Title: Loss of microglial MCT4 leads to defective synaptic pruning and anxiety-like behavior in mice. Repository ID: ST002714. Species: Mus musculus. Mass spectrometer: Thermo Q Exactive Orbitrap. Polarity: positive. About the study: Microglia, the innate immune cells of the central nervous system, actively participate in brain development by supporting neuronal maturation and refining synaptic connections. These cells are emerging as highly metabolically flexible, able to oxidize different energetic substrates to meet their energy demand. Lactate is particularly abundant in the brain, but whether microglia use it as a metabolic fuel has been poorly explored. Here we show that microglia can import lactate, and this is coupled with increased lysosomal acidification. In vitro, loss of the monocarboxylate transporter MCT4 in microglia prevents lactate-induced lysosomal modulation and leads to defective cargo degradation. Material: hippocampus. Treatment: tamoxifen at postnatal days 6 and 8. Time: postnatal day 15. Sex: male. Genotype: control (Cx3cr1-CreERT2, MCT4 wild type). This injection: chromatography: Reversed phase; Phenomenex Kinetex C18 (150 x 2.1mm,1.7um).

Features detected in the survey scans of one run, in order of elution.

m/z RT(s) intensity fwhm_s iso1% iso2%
417.847 89 5.2e4 18 - -
212.001 89 4.7e4 2 - -
326.920 89 4.5e4 19 - -
91.528 89 3.9e4 3 - -
382.837 89 3.8e4 15 - -
83.039 89 3.8e4 3 - -
133.927 89 3.1e4 3 - -
208.944 89 2.6e4 2 - -
331.915 90 5.3e4 31 - -
195.099 90 3.6e4 4 - -
100.014 90 5.2e4 19 - -
89.002 90 3.5e4 4 - -
225.016 90 2.8e4 6 - -
211.132 90 3.2e4 3 - -
134.973 91 9.2e4 50 - -
133.975 91 8.3e4 3 - -
115.968 91 5.1e4 38 - -
191.935 91 5.0e4 11 - -
173.117 91 4.4e4 13 - -
112.519 91 3.9e4 2 - -
140.982 91 3.6e4 8 - -
227.128 91 2.9e4 2 - -
288.891 91 2.7e4 4 - -
130.967 91 2.4e5 42 - -
204.967 91 5.1e4 31 - -
100.051 91 4.3e4 42 - -
241.216 91 4.3e4 7 - -
129.091 91 4.0e4 11 - -
170.961 91 3.9e4 10 - -
112.510 91 3.0e4 3 - -
197.154 91 2.5e4 3 - -
180.471 91 4.2e4 7 - -
154.942 91 3.8e4 4 - -
183.138 91 3.7e4 2 - -
296.971 91 3.5e4 3 - -
231.084 91 3.0e4 8 - -
169.998 91 2.9e4 4 - -
139.964 92 3.7e5 53 - -
97.040 92 4.6e4 16 - -
167.977 92 4.5e4 28 - -
72.009 92 4.1e4 3 - -
136.076 92 2.8e4 2 - -
110.016 92 1.7e5 12 - -
113.969 92 9.5e4 8 - -
162.967 92 7.2e4 28 - -
157.086 92 6.2e4 23 - -
182.996 92 5.0e4 16 - -
113.970 92 4.0e4 3 - -
199.169 92 3.7e4 12 - -
115.017 92 3.5e4 4 - -
319.114 92 2.8e4 3 - -
184.986 93 3.6e5 57 - -
110.027 93 4.9e4 9 - -
82.019 93 4.9e4 14 - -
315.064 93 4.6e4 8 - -
195.099 93 3.9e4 4 - -
391.284 93 3.8e4 6 - -
99.015 93 3.1e4 3 - -
183.989 93 6.3e5 58 - -
176.972 93 2.8e5 34 - -
200.972 93 2.4e5 55 - -
236.907 93 1.9e5 14 - -
186.981 93 1.6e5 54 - -
197.001 93 1.6e5 34 - -
154.984 93 1.5e5 21 - -
276.897 93 1.0e5 13 - -
305.900 93 8.8e4 17 - -
156.966 93 8.4e4 33 - -
141.953 93 5.6e4 30 - -
106.029 93 4.8e4 5 - -
226.016 93 4.2e4 3 - -
141.051 93 3.7e4 13 - -
133.927 93 3.5e4 2 - -
117.970 93 3.3e4 6 - -
98.016 93 9.8e4 40 - -
275.960 93 3.2e4 3 - -
141.994 94 3.8e4 14 - -
165.983 94 3.2e4 2 - -
157.123 94 2.9e4 3 - -
142.962 94 1.8e5 59 - -
125.071 94 1.1e5 18 - -
213.147 94 8.9e4 65 - -
285.893 94 6.0e4 16 - -
115.980 94 4.8e4 33 - -
100.014 94 4.6e4 9 - -
155.071 94 4.0e4 11 - -
168.010 94 3.7e4 7 - -
89.002 94 3.5e4 5 - -
165.091 94 3.1e4 2 - -
199.988 94 6.6e5 47 - -
287.889 94 3.9e5 26 - -
170.985 94 3.3e5 52 - -
304.893 94 1.5e5 14 - -
242.100 94 1.5e5 12 - -
221.121 94 6.9e4 13 - -
112.520 94 5.7e4 4 - -
231.084 94 3.8e4 4 - -
164.136 94 3.3e4 12 - -
100.112 94 3.1e4 8 - -
102.037 95 1.3e5 9 - -
118.968 95 7.3e4 28 - -
143.959 95 4.2e4 28 - -
129.959 95 3.9e4 6 - -
249.970 95 3.4e4 3 - -
213.185 95 3.0e4 7 - -
114.972 95 2.3e5 55 - -
127.076 95 1.1e5 65 - -
100.932 95 8.1e4 28 - -
130.978 95 5.6e4 43 - -
197.993 95 4.8e4 12 - -
195.138 95 3.9e4 28 - -
325.043 95 3.5e4 12 - -
318.887 95 3.1e4 2 - -
169.998 95 2.9e4 3 - -
67.996 95 2.6e4 3 - -
112.967 95 1.8e5 57 - -
177.980 95 5.7e4 20 - -
329.918 95 3.5e4 4 - -
127.023 95 3.4e4 4 - -
142.991 95 3.3e4 5 - -
212.001 95 3.1e4 4 - -
159.976 95 3.0e4 3 - -
125.038 95 3.0e4 4 - -
132.978 96 1.4e5 49 - -
227.983 96 1.3e5 18 - -
153.011 96 2.7e4 2 - -
158.081 96 2.5e4 4 - -
98.515 96 1.5e5 6 - -
146.081 96 2.6e4 3 - -
70.065 96 2.6e4 3 - -
181.993 97 7.0e4 50 - -
158.036 97 6.8e4 13 - -
143.082 97 5.9e4 22 - -
142.098 97 5.8e4 9 - -
178.549 97 3.9e4 6 - -
139.112 97 3.1e4 5 - -
110.017 97 1.6e5 2 - -
183.986 97 1.4e5 7 - -
227.201 97 5.4e4 40 - -
97.065 97 4.2e4 39 - -
141.953 97 4.6e4 3 - -
98.508 98 1.2e5 4 - -
95.086 98 7.8e4 62 - -
81.070 98 6.9e4 58 - -
112.520 98 5.8e4 6 - -
113.036 98 5.1e4 9 - -
115.029 98 3.0e4 4 - -
230.009 98 2.9e4 2 - -
110.009 98 2.7e4 4 - -
308.091 99 8.9e4 5 - -
417.847 99 3.9e4 5 - -
199.076 99 2.5e4 3 - -
224.128 99 3.8e5 8 11 -
109.101 99 8.0e4 27 - -
215.016 99 8.0e4 5 - -
287.980 99 6.4e4 5 - -
143.071 99 6.4e4 30 - -
255.232 99 6.0e4 16 - -
241.216 99 3.7e4 6 - -
229.975 99 3.7e4 10 - -
110.027 99 3.6e4 6 - -
164.067 99 3.2e4 2 - -
98.518 99 3.1e4 4 - -
145.086 99 2.7e4 2 - -
133.979 99 2.5e4 2 - -
98.516 100 1.1e5 4 - -
322.077 100 1.1e5 2 - -
200.526 100 7.1e4 2 - -
141.953 100 4.1e4 3 - -
305.098 100 1.8e5 2 - -
327.080 100 9.0e4 1 - -
165.091 100 3.6e4 3 - -
344.059 100 3.5e4 2 - -
119.014 100 3.4e4 4 - -
163.133 101 4.3e5 68 - -
384.115 101 7.1e4 2 - -
135.044 101 6.3e4 2 - -
128.071 101 6.0e4 25 - -
132.048 101 5.1e4 39 - -
181.123 101 4.1e4 10 - -
216.100 101 4.0e4 1 - -
183.138 101 3.5e4 5 - -
100.039 101 3.2e4 5 - -
247.167 101 1.4e5 1 - -
173.079 101 5.8e4 3 - -
137.096 101 4.5e4 9 - -
181.084 101 4.1e4 7 - -
73.532 101 4.0e4 4 - -
226.016 101 3.8e4 2 - -
139.999 101 3.7e4 2 - -
208.133 101 3.3e5 2 - -
115.964 101 3.0e5 52 - -
90.507 101 1.5e5 50 - -
133.975 101 8.6e4 3 - -
178.123 101 7.9e4 1 - -
114.961 101 6.7e4 53 - -
132.102 101 4.1e4 1 - -
131.979 101 3.9e4 2 - -
227.128 101 3.7e4 6 - -
189.124 102 2.2e5 2 - -
